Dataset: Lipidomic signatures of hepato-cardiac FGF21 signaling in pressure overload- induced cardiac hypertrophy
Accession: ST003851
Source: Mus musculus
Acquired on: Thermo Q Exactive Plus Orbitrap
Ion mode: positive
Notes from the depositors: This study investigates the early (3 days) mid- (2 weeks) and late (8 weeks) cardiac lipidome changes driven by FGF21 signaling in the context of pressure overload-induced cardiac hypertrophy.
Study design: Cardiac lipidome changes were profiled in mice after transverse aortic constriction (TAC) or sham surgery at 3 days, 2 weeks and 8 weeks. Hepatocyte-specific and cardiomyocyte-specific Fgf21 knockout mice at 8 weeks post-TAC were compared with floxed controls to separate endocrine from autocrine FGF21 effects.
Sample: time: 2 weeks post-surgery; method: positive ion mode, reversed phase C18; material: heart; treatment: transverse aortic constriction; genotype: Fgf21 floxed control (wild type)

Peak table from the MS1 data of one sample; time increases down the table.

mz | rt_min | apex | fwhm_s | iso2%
574.395 | 18.90 | 7.6e4 | 93 | -
225.209 | 18.91 | 1.4e6 | 112 | 33
239.225 | 18.91 | 5.9e5 | 110 | 33
660.490 | 18.91 | 2.5e5 | 185 | -
228.105 | 18.91 | 2.5e5 | 70 | -
502.337 | 18.91 | 1.5e5 | 201 | -
212.197 | 18.93 | 1.5e5 | 125 | -
573.440 | 18.93 | 1.2e5 | 138 | -
530.369 | 18.93 | 9.2e4 | 152 | -
167.118 | 18.94 | 3.5e5 | 226 | -
704.516 | 18.94 | 1.9e5 | 183 | -
443.305 | 18.94 | 1.7e5 | 19 | -
182.190 | 18.94 | 1.1e5 | 147 | -
187.144 | 18.94 | 7.3e4 | 130 | -
280.238 | 18.94 | 7.2e4 | 11 | -
346.310 | 18.96 | 9.4e5 | 6 | -
368.425 | 18.96 | 7.4e5 | 175 | -
473.264 | 18.96 | 5.1e5 | 8 | -
348.325 | 18.96 | 3.4e5 | 6 | -
286.310 | 18.96 | 2.6e5 | 211 | -
230.248 | 18.96 | 2.5e5 | 226 | -
258.279 | 18.96 | 2.2e5 | 189 | -
429.289 | 18.96 | 2.0e5 | 16 | -
376.357 | 18.96 | 1.4e5 | 5 | -
343.295 | 18.96 | 1.2e5 | 4 | -
185.165 | 18.96 | 1.1e5 | 16 | -
195.186 | 18.96 | 1.1e5 | 138 | -
169.133 | 18.96 | 1.0e5 | 125 | -
245.165 | 18.96 | 1.0e5 | 124 | -
415.273 | 18.96 | 9.9e4 | 15 | -
342.248 | 18.96 | 8.8e4 | 7 | -
298.222 | 18.96 | 8.7e4 | 12 | -
157.170 | 18.96 | 7.2e4 | 15 | -
486.503 | 18.98 | 9.6e5 | 6 | -
514.535 | 18.98 | 9.5e5 | 7 | -
458.472 | 18.98 | 6.6e5 | 6 | -
374.341 | 18.98 | 4.7e5 | 6 | -
242.284 | 18.98 | 3.7e5 | 177 | -
542.566 | 18.98 | 3.2e5 | 6 | -
180.102 | 18.98 | 3.1e5 | 6 | -
326.378 | 18.98 | 2.5e5 | 6 | -
298.346 | 18.98 | 2.5e5 | 6 | -
176.128 | 18.98 | 2.4e5 | 20 | -
270.315 | 18.98 | 2.3e5 | 157 | -
176.139 | 18.98 | 2.3e5 | 4 | -
228.268 | 18.98 | 2.0e5 | 5 | -
550.629 | 18.98 | 1.6e5 | 189 | -
256.299 | 18.98 | 1.3e5 | 8 | -
400.378 | 18.98 | 1.0e5 | 113 | -
166.123 | 18.98 | 8.8e4 | 115 | -
166.086 | 18.98 | 8.1e4 | 96 | -
243.019 | 18.98 | 8.1e4 | 10 | -
284.331 | 18.99 | 3.6e5 | 6 | -
365.105 | 18.99 | 1.5e5 | 6 | -
312.362 | 18.99 | 9.6e4 | 10 | -
251.233 | 18.99 | 8.2e4 | 6 | -
231.218 | 19.02 | 1.5e6 | 5 | -
202.192 | 19.02 | 1.2e6 | 5 | -
261.228 | 19.02 | 9.5e5 | 5 | -
262.249 | 19.02 | 6.0e5 | 4 | -
273.228 | 19.02 | 2.8e5 | 6 | -
217.202 | 19.02 | 2.4e5 | 4 | -
197.176 | 19.02 | 2.3e5 | 6 | -
216.923 | 19.02 | 2.2e5 | 11 | -
267.228 | 19.02 | 2.0e5 | 8 | -
215.223 | 19.02 | 1.8e5 | 4 | -
219.218 | 19.02 | 1.6e5 | 4 | -
187.061 | 19.02 | 1.4e5 | 7 | -
469.484 | 19.02 | 1.2e5 | 4 | -
242.121 | 19.02 | 7.8e4 | 4 | -
218.920 | 19.02 | 7.7e4 | 9 | -
226.951 | 19.04 | 2.1e6 | 10 | -
430.914 | 19.04 | 9.0e5 | 8 | -
362.926 | 19.04 | 7.2e5 | 10 | -
158.964 | 19.04 | 3.2e5 | 10 | -
210.196 | 19.04 | 2.9e5 | 17 | -
213.207 | 19.04 | 2.8e5 | 5 | -
157.108 | 19.04 | 2.5e5 | 10 | -
160.181 | 19.04 | 1.9e5 | 7 | -
243.942 | 19.04 | 1.6e5 | 11 | -
446.888 | 19.04 | 1.1e5 | 7 | -
556.861 | 19.04 | 1.0e5 | 8 | -
157.134 | 19.04 | 7.6e4 | 9 | -
498.902 | 19.06 | 5.7e5 | 7 | -
566.890 | 19.06 | 4.8e5 | 7 | -
702.864 | 19.06 | 3.4e5 | 7 | -
634.877 | 19.06 | 3.3e5 | 7 | -
208.087 | 19.06 | 2.4e5 | 9 | -
770.852 | 19.06 | 2.4e5 | 7 | -
174.160 | 19.06 | 2.3e5 | 10 | -
838.839 | 19.06 | 1.6e5 | 7 | -
608.878 | 19.06 | 1.5e5 | 8 | -
164.921 | 19.06 | 1.2e5 | 23 | -
210.085 | 19.06 | 1.2e5 | 8 | -
624.848 | 19.06 | 9.7e4 | 7 | -
540.890 | 19.06 | 9.7e4 | 9 | -
906.827 | 19.06 | 9.6e4 | 6 | -
692.835 | 19.06 | 7.9e4 | 7 | -
179.035 | 19.08 | 7.5e4 | 15 | -
172.094 | 19.10 | 1.4e5 | 24 | -
173.201 | 19.12 | 2.3e5 | 24 | -
335.163 | 19.16 | 3.1e5 | 4 | -
321.148 | 19.16 | 2.6e5 | 4 | -
379.014 | 19.16 | 1.9e5 | 3 | -
349.179 | 19.16 | 1.3e5 | 5 | -
201.008 | 19.16 | 8.0e4 | 5 | -
248.090 | 19.18 | 2.1e5 | 4 | -
184.986 | 19.18 | 1.9e5 | 4 | -
250.086 | 19.18 | 8.4e4 | 4 | -
156.042 | 19.24 | 2.7e5 | 36 | -
217.105 | 19.25 | 2.2e5 | 41 | -
453.167 | 19.32 | 9.3e4 | 34 | -
195.123 | 19.47 | 1.3e5 | 28 | -
379.013 | 19.67 | 1.9e5 | 4 | -
513.843 | 19.78 | 1.8e5 | 3 | -
195.123 | 19.93 | 1.5e5 | 27 | -
